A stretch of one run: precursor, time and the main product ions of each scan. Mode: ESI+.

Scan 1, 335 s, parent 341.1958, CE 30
mz_array = np.array([308.353, 106.927, 53.017])
intensity_array = np.array([100, 100, 89])

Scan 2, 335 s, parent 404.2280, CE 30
mz_array = np.array([88.112, 97.065, 334.391, 121.101, 324.867, 207.099, 67.949])
intensity_array = np.array([100, 36, 28, 27, 27, 26, 25])

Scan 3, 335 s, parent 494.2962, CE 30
mz_array = np.array([102.128, 99.044, 97.064, 439.710, 232.857])
intensity_array = np.array([100, 76, 69, 68, 66])

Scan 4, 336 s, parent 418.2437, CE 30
mz_array = np.array([88.112, 257.839, 74.097, 65.998])
intensity_array = np.array([100, 43, 41, 35])

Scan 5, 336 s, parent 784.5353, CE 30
mz_array = np.array([184.073, 119.086])
intensity_array = np.array([100, 7])

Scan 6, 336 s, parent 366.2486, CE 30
mz_array = np.array([119.086, 103.057, 173.946])
intensity_array = np.array([100, 97, 94])

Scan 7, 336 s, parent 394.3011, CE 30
mz_array = np.array([394.301, 152.161, 189.856, 89.059])
intensity_array = np.array([100, 12, 11, 10])

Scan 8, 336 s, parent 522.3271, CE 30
mz_array = np.array([88.112, 97.065, 59.061, 123.080, 145.977, 79.921])
intensity_array = np.array([100, 75, 74, 73, 59, 58])

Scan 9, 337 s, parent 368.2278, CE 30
mz_array = np.array([219.144, 170.385, 85.613, 140.785, 50.294, 231.384])
intensity_array = np.array([100, 99, 97, 95, 85, 84])

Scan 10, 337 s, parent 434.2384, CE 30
mz_array = np.array([88.112, 208.841, 59.060, 54.007, 73.961, 54.951, 189.199])
intensity_array = np.array([100, 48, 45, 38, 35, 34, 33])

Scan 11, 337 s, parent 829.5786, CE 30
mz_array = np.array([184.073, 185.077, 184.052])
intensity_array = np.array([100, 11, 4])

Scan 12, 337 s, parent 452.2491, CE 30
mz_array = np.array([344.279, 133.086, 71.958, 195.198, 280.176, 175.990])
intensity_array = np.array([100, 90, 88, 85, 83, 80])

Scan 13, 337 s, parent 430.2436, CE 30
mz_array = np.array([88.112, 60.081, 59.060, 239.084])
intensity_array = np.array([100, 68, 34, 31])

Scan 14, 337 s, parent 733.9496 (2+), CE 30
mz_array = np.array([716.464, 715.963, 216.123, 716.964, 1265.758, 166.160, 1266.775, 202.108, 608.901, 367.260, 184.074, 1134.738, 298.203, 1133.711, 325.721, 850.558, 324.217, 284.185, 768.476, 467.318, 508.353, 151.201, 876.567, 377.115, 533.335, 467.652, 150.203, 356.679])
intensity_array = np.array([100, 93, 58, 35, 32, 29, 18, 16, 15, 15, 14, 13, 12, 11, 10, 10, 9, 8, 8, 8, 8, 7, 7, 7, 7, 7, 7, 6])

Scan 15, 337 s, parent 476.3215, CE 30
mz_array = np.array([88.112, 59.060, 86.136, 99.702, 81.286, 246.978, 94.601])
intensity_array = np.array([100, 89, 71, 70, 67, 67, 64])

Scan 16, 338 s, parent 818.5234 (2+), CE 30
mz_array = np.array([800.534, 801.036, 184.073, 166.159, 184.169, 1434.914, 367.261, 1435.913, 818.529, 801.539, 1151.725, 649.947, 202.108, 768.475, 1133.709, 608.903, 650.443, 517.355, 385.267, 635.468, 567.368, 1134.720, 1152.742, 617.909, 517.862, 185.173, 467.315, 1417.909])
intensity_array = np.array([100, 88, 53, 24, 22, 19, 14, 13, 11, 9, 8, 8, 7, 7, 6, 6, 6, 5, 5, 5, 5, 5, 5, 5, 5, 5, 4, 4])

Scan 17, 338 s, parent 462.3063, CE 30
mz_array = np.array([88.112, 102.128, 59.060, 131.880])
intensity_array = np.array([100, 71, 46, 36])

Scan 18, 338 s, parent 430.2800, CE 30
mz_array = np.array([88.112, 60.081, 123.403, 349.888, 360.484, 107.600, 69.656])
intensity_array = np.array([100, 53, 27, 25, 22, 22, 22])

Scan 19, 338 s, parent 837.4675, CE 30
mz_array = np.array([184.074, 195.003, 654.474, 665.464, 231.047, 448.680, 89.047])
intensity_array = np.array([100, 36, 9, 6, 6, 6, 6])

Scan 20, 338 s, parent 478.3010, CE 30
mz_array = np.array([88.112, 97.064, 57.157, 80.369, 82.604, 52.568, 191.668, 241.552, 165.359, 155.304, 172.795, 54.636])
intensity_array = np.array([100, 4, 4, 4, 4, 4, 4, 3, 3, 3, 3, 3])

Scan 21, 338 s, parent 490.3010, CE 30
mz_array = np.array([88.112, 120.057, 59.060, 90.883])
intensity_array = np.array([100, 39, 36, 25])

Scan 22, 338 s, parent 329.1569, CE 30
mz_array = np.array([137.058, 121.867, 85.947, 122.867])
intensity_array = np.array([100, 88, 87, 83])

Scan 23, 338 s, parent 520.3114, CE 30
mz_array = np.array([88.112, 101.960, 356.113, 203.187])
intensity_array = np.array([100, 44, 38, 32])

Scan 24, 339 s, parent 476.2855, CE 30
mz_array = np.array([88.112, 259.298, 151.147, 203.917, 59.061])
intensity_array = np.array([100, 56, 52, 49, 48])

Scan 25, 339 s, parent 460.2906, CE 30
mz_array = np.array([119.086, 88.112, 102.128, 99.044, 135.080, 85.074])
intensity_array = np.array([100, 94, 55, 41, 37, 36])

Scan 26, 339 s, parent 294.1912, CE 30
mz_array = np.array([62.049, 214.975, 63.069])
intensity_array = np.array([100, 88, 77])

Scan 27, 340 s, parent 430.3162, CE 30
mz_array = np.array([88.112, 60.081, 55.305, 59.060, 55.451, 129.301, 55.479])
intensity_array = np.array([100, 38, 26, 24, 23, 23, 22])

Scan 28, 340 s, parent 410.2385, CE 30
mz_array = np.array([97.064, 88.112, 81.536, 159.796, 75.439])
intensity_array = np.array([100, 82, 81, 78, 73])

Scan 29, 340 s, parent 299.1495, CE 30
mz_array = np.array([102.143, 295.752, 89.438, 66.825, 86.935, 66.671])
intensity_array = np.array([100, 92, 91, 82, 81, 79])

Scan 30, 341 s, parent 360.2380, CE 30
mz_array = np.array([88.112, 360.233, 262.189, 141.275, 51.508, 103.245, 135.752, 57.175])
intensity_array = np.array([100, 61, 33, 33, 29, 29, 29, 29])

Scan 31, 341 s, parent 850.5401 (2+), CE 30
mz_array = np.array([850.545, 184.073, 809.506, 810.008, 202.108, 667.493, 791.490, 166.160, 709.447, 768.471, 284.185, 667.917, 567.865, 485.285, 285.185, 810.501, 1252.756, 1335.827, 567.370, 708.956, 1368.539, 467.810, 1371.430, 886.525, 375.581])
intensity_array = np.array([100, 72, 35, 35, 30, 20, 12, 12, 11, 10, 9, 9, 9, 9, 9, 9, 8, 7, 7, 7, 7, 6, 6, 5, 5])

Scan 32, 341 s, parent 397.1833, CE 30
mz_array = np.array([69.391, 201.278, 83.590, 73.659, 115.077, 62.708])
intensity_array = np.array([100, 97, 96, 95, 94, 91])

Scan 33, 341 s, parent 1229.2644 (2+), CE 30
mz_array = np.array([1229.274, 216.123, 298.201, 260.151, 1026.046, 1975.052, 680.325, 499.303, 1716.282, 285.181, 413.756, 1309.728, 250.476, 1656.750, 696.949, 556.473, 274.702, 244.718, 191.326, 323.412, 280.892, 235.989])
intensity_array = np.array([100, 45, 34, 16, 14, 13, 13, 13, 13, 12, 11, 11, 11, 10, 10, 10, 10, 10, 10, 10, 9, 9])

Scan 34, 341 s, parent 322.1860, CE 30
mz_array = np.array([111.081, 63.109, 141.975, 80.463, 95.191])
intensity_array = np.array([100, 98, 91, 85, 81])

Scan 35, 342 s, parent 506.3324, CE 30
mz_array = np.array([88.112, 123.080, 97.064, 75.929, 113.061])
intensity_array = np.array([100, 33, 30, 30, 25])

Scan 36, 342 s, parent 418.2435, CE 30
mz_array = np.array([88.112, 113.060, 59.061, 74.096, 246.793, 65.912, 52.898])
intensity_array = np.array([100, 45, 44, 42, 40, 32, 30])

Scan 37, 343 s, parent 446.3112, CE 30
mz_array = np.array([88.112, 80.012, 102.128, 131.535, 89.428])
intensity_array = np.array([100, 17, 16, 15, 15])

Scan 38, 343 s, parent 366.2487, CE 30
mz_array = np.array([94.442, 62.444, 189.254, 140.930, 292.102])
intensity_array = np.array([100, 92, 89, 89, 82])

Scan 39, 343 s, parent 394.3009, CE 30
mz_array = np.array([394.303, 88.112, 195.124, 145.178, 219.926, 56.009, 50.071])
intensity_array = np.array([100, 84, 77, 76, 69, 69, 61])

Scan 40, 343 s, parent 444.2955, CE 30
mz_array = np.array([88.112, 64.058, 195.137, 102.128])
intensity_array = np.array([100, 51, 49, 48])

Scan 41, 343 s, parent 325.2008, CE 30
mz_array = np.array([123.081, 55.912, 131.842])
intensity_array = np.array([100, 52, 48])

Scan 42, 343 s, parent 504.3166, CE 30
mz_array = np.array([88.112, 59.061, 455.508, 230.926, 196.775, 456.197, 98.013, 276.276])
intensity_array = np.array([100, 42, 41, 40, 38, 36, 36, 35])

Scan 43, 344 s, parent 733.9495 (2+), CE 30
mz_array = np.array([715.961, 716.463, 216.123, 166.159, 1265.769, 608.896, 1266.767, 533.335, 202.108, 298.202, 850.544, 367.260, 285.183, 733.953, 284.186, 184.074, 485.289, 768.456, 567.369, 508.348, 1133.726, 366.761, 716.966, 325.723, 467.311, 716.615, 650.447, 982.577])
intensity_array = np.array([100, 78, 35, 29, 25, 15, 14, 14, 13, 13, 11, 11, 10, 10, 10, 9, 9, 8, 8, 8, 7, 7, 7, 6, 6, 6, 6, 6])

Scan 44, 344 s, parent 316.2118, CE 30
mz_array = np.array([316.214, 111.044, 198.200, 216.123, 102.092, 88.112, 252.144, 169.056, 146.906, 220.059, 132.858])
intensity_array = np.array([100, 85, 78, 68, 68, 63, 60, 59, 58, 55, 53])

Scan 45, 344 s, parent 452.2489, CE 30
mz_array = np.array([88.113, 59.061, 109.884, 273.194, 138.143])
intensity_array = np.array([100, 93, 63, 59, 55])

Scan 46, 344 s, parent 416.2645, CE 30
mz_array = np.array([88.112, 119.086, 108.089, 204.820])
intensity_array = np.array([100, 41, 35, 30])

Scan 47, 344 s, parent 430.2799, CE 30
mz_array = np.array([88.112, 59.060, 123.080, 299.266, 127.840, 327.831, 60.081, 187.893])
intensity_array = np.array([100, 47, 41, 39, 38, 37, 36, 35])

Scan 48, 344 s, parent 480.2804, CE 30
mz_array = np.array([88.112, 69.070, 145.810, 183.139, 172.951, 218.104])
intensity_array = np.array([100, 38, 32, 31, 28, 27])

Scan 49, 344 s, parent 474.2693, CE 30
mz_array = np.array([88.112, 59.060, 102.128, 344.671, 341.930])
intensity_array = np.array([100, 98, 57, 43, 42])

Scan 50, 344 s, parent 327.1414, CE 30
mz_array = np.array([123.080, 69.517, 195.881, 293.111])
intensity_array = np.array([100, 90, 84, 81])

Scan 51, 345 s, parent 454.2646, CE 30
mz_array = np.array([88.112, 217.134, 215.132])
intensity_array = np.array([100, 71, 68])

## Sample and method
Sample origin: Caenorhabditis elegans
Mass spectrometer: Thermo Orbitrap ID-X Tribrid
This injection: genotype: osm-8(dr170) mutant; material: whole worms (day 1 adults); method: positive mode lipidomics, C18; medium: NGM plates with OP50, 51 mM NaCl; time: day 1 adult; chromatography: Reversed phase; Thermo Accucore Vanquish C18+ UHPLC (100 x 2.1mm, 1.5um)
Study: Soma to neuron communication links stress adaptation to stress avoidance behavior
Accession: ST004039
